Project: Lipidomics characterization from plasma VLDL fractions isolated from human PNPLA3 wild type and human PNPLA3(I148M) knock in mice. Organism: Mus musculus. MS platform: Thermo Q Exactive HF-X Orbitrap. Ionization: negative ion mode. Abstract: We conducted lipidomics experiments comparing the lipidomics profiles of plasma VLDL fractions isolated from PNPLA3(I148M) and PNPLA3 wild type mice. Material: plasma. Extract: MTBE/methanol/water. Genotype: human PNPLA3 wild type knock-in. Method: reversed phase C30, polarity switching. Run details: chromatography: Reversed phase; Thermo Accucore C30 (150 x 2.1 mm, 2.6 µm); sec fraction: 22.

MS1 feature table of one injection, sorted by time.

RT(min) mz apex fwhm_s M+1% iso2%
5.50 494.8529 6.4e4 38 - -
5.50 273.0340 6.1e4 10 - -
5.50 239.0672 5.6e4 9 - -
5.51 540.9235 6.6e4 32 - -
5.54 248.8298 8.7e4 118 - -
5.54 688.7871 5.3e4 9 - -
5.56 356.8883 7.1e4 9 - -
5.56 272.0510 6.1e4 20 - -
5.57 331.9734 7.3e4 10 - -
5.57 242.1767 6.8e4 8 - -
5.60 642.8074 1.0e5 43 - -
5.60 356.9142 7.0e4 39 - -
5.62 247.1056 7.6e4 41 - -
5.62 204.9567 5.5e4 11 - -
5.63 212.9790 7.0e4 43 - -
5.63 636.8772 6.6e4 15 - -
5.63 224.8034 6.4e4 26 - -
5.63 346.9969 6.0e4 5 - -
5.63 690.7840 5.4e4 11 - -
5.66 490.8588 6.0e4 41 - -
5.68 249.1182 7.7e4 110 - -
5.68 438.8078 5.5e4 6 - -
5.69 572.8221 7.8e4 19 - -
5.69 248.8261 7.2e4 11 - -
5.69 494.8532 5.3e4 8 - -
5.71 212.9649 8.6e4 93 - -
5.71 598.9224 8.0e4 23 - -
5.71 331.9731 5.8e4 5 - -
5.74 357.0907 6.6e4 20 - -
5.74 376.0680 6.2e4 14 - -
5.75 390.8220 7.6e4 25 - -
5.75 346.9970 6.5e4 8 - -
5.77 301.5263 6.0e4 18 - -
5.77 554.9392 5.3e4 10 - -
5.78 636.8775 6.1e4 6 - -
5.78 243.0606 5.2e4 16 - -
5.83 844.9484 8.2e4 38 - -
5.84 245.9891 6.5e4 31 - -
5.86 548.9478 5.5e4 12 - -
5.88 380.9311 6.5e4 11 - -
5.88 250.9806 6.1e4 6 - -
5.88 480.9611 6.1e4 8 - -
5.90 600.9195 6.0e4 17 - -
5.90 572.8217 5.2e4 28 - -
5.91 634.8810 7.7e4 91 - -
5.91 621.8679 6.8e4 10 - -
5.91 356.8883 5.7e4 31 - -
5.93 494.8529 6.9e4 6 - -
5.93 316.9612 5.4e4 13 - -
5.96 249.0063 2.2e5 6 - -
5.97 262.9897 6.3e4 40 - -
5.99 638.8130 5.8e4 6 - -
6.02 794.9518 8.7e4 23 - -
6.02 230.0416 5.4e4 15 - -
6.03 249.0023 1.9e5 4 - -
6.03 235.9193 7.1e4 14 - -
6.05 490.8590 7.1e4 13 - -
6.06 250.9810 1.9e5 10 - -
6.06 348.8580 1.3e5 8 - -
6.06 357.0907 6.7e4 7 - -
6.08 248.7297 1.1e5 17 - -
6.08 224.9653 1.0e5 20 - -
6.08 301.5254 6.3e4 26 - -
6.09 250.1602 6.5e4 19 - -
6.12 598.9226 6.8e4 7 - -
6.14 208.0726 1.0e5 93 - -
6.17 514.8947 5.5e4 11 - -
6.18 247.1056 6.0e4 4 - -
6.18 584.8408 5.2e4 12 - -
6.20 224.9655 1.2e5 11 - -
6.20 390.8221 6.3e4 20 - -
6.20 380.9312 5.9e4 12 - -
6.23 668.8414 7.3e4 7 - -
6.23 224.8034 5.5e4 29 - -
6.24 248.9495 1.9e5 31 - -
6.24 242.1766 7.0e4 45 - -
6.24 666.8435 5.7e4 6 - -
6.26 346.9973 7.8e4 16 - -
6.26 227.9070 5.9e4 10 - -
6.27 225.7955 6.6e4 10 - -
6.27 621.8668 5.3e4 7 - -
6.29 331.9732 9.1e4 16 - -
6.29 226.9656 8.6e4 51 - -
6.34 347.8762 1.0e5 11 - -
6.34 244.1139 5.5e4 7 - -
6.36 284.9429 7.2e4 50 - -
6.39 230.0414 5.4e4 7 - -
6.40 249.1207 6.5e4 14 - -
6.43 426.8863 6.3e4 9 - -
6.46 548.8830 8.6e4 52 - -
6.46 346.8602 8.0e4 18 - -
6.46 534.8676 5.9e4 8 - -
6.48 248.8294 9.8e4 11 - -
6.48 236.9299 6.8e4 28 - -
6.51 243.0606 6.2e4 16 - -
6.52 470.9394 2.2e5 69 - -
6.52 249.2138 9.0e4 12 - -
6.52 249.2198 6.6e4 9 - -
6.52 607.8522 6.5e4 4 - -
6.54 568.8929 2.0e5 40 - -
6.54 538.9268 1.8e5 75 - -
6.54 248.9369 1.7e5 9 - -
6.54 486.9524 1.0e5 76 - -
6.54 598.9223 9.8e4 34 - -
6.54 623.8655 7.8e4 9 - -
6.54 585.9094 5.9e4 21 - -
6.55 508.8932 1.0e5 90 - -
6.55 490.8589 9.5e4 17 - -
6.55 249.0143 9.2e4 19 - -
6.55 548.9484 7.3e4 8 - -
6.55 666.8442 6.6e4 6 - -
6.55 572.8226 6.0e4 4 - -
6.57 536.9296 2.0e5 74 - -
6.57 484.9551 1.9e5 40 - -
6.57 500.9068 1.5e5 41 - -
6.57 636.8778 1.2e5 22 - -
6.57 794.9515 9.3e4 19 - -
6.57 621.8681 9.1e4 64 - -
6.57 670.8385 7.2e4 11 - -
6.57 564.8960 5.7e4 7 - -
6.57 574.8187 5.6e4 5 - -
6.58 660.8173 9.9e4 17 - -
6.58 571.8935 7.3e4 9 - -
6.58 376.0681 6.7e4 22 - -
6.60 250.1604 9.7e4 67 - -
6.60 208.0726 6.9e4 22 - -
6.61 253.1451 5.7e4 12 - -
6.63 224.9636 1.3e5 7 - -
6.63 242.1766 9.3e4 18 - -
6.64 236.9299 1.9e5 4 - -
6.64 576.8828 1.2e5 81 - -
6.64 354.3020 1.2e5 9 - -
6.64 247.7949 7.7e4 102 - -
6.64 688.9574 6.8e4 14 - -
6.64 471.9432 6.6e4 8 - -
6.64 504.8785 6.1e4 19 - -
6.65 301.5256 6.6e4 7 - -
6.65 503.9071 6.0e4 12 - -
6.67 586.8380 1.3e5 35 - -
6.67 285.9093 9.2e4 4 - -
6.67 472.9115 7.9e4 28 - -
6.68 690.7836 9.2e4 22 - -
6.68 514.8936 6.2e4 10 - -
6.68 470.9132 5.8e4 18 - -
6.70 248.7301 1.4e5 13 - -
6.70 588.8356 1.0e5 53 - -
6.70 505.9037 8.7e4 18 - -
6.70 534.8670 7.9e4 25 - -
6.71 566.8933 6.8e4 21 - -
6.73 670.8388 9.9e4 17 - -
6.74 262.9896 9.6e4 14 - -
6.74 644.8048 8.5e4 25 - -
6.74 607.8528 6.1e4 20 - -
6.74 736.5857 5.8e4 8 - -
6.76 325.1846 1.0e5 37 - -
6.76 249.1200 8.0e4 11 - -
6.76 249.9639 7.7e4 7 - -
6.76 212.8818 6.8e4 13 - -
6.76 245.9890 6.5e4 12 - -
6.77 624.8591 1.6e5 72 - -
6.77 229.0082 6.6e4 12 - -
6.77 756.9452 5.7e4 5 - -
6.79 623.8649 6.9e4 18 - -
6.79 248.7754 6.1e4 5 - -
6.80 554.8741 1.9e5 81 - -
6.80 482.9580 1.8e5 30 - -
6.80 248.9373 1.3e5 8 - -
6.80 632.8835 9.9e4 35 - -
6.80 494.8529 7.9e4 71 - -
6.80 230.0415 5.8e4 7 - -
6.82 582.9095 1.4e5 57 - -
6.83 642.8074 1.7e5 69 - -
6.83 584.8413 8.6e4 79 - -
6.85 250.9805 9.2e4 67 - -
6.85 838.9494 6.7e4 10 - -
6.85 239.0671 6.2e4 8 - -
6.85 544.8484 5.6e4 15 - -
6.86 514.9218 1.2e5 26 - -
6.86 503.9071 7.0e4 17 - -
6.86 346.8846 7.0e4 19 - -
6.86 504.8781 6.3e4 34 - -
6.88 384.9486 7.8e4 33 - -
6.88 692.7814 6.4e4 16 - -
6.91 346.9977 6.9e4 8 - -
6.92 392.8202 5.4e4 7 - -
6.93 249.0099 1.5e5 15 - -
6.93 492.8563 9.9e4 61 - -
6.93 212.9107 5.7e4 6 - -
6.95 235.9193 7.9e4 9 - -
6.96 540.9239 1.1e5 55 - -
6.96 460.8921 7.7e4 42 - -
6.96 605.8560 5.9e4 16 - -
6.96 514.8944 5.5e4 9 - -
6.98 248.9327 1.3e5 11 - -
6.98 727.6508 6.6e4 11 - -
6.98 590.8329 6.2e4 6 - -
6.99 224.9674 1.4e5 57 - -
6.99 359.1078 7.3e4 15 - -
6.99 505.9040 5.6e4 12 - -
7.01 572.8220 9.4e4 47 - -
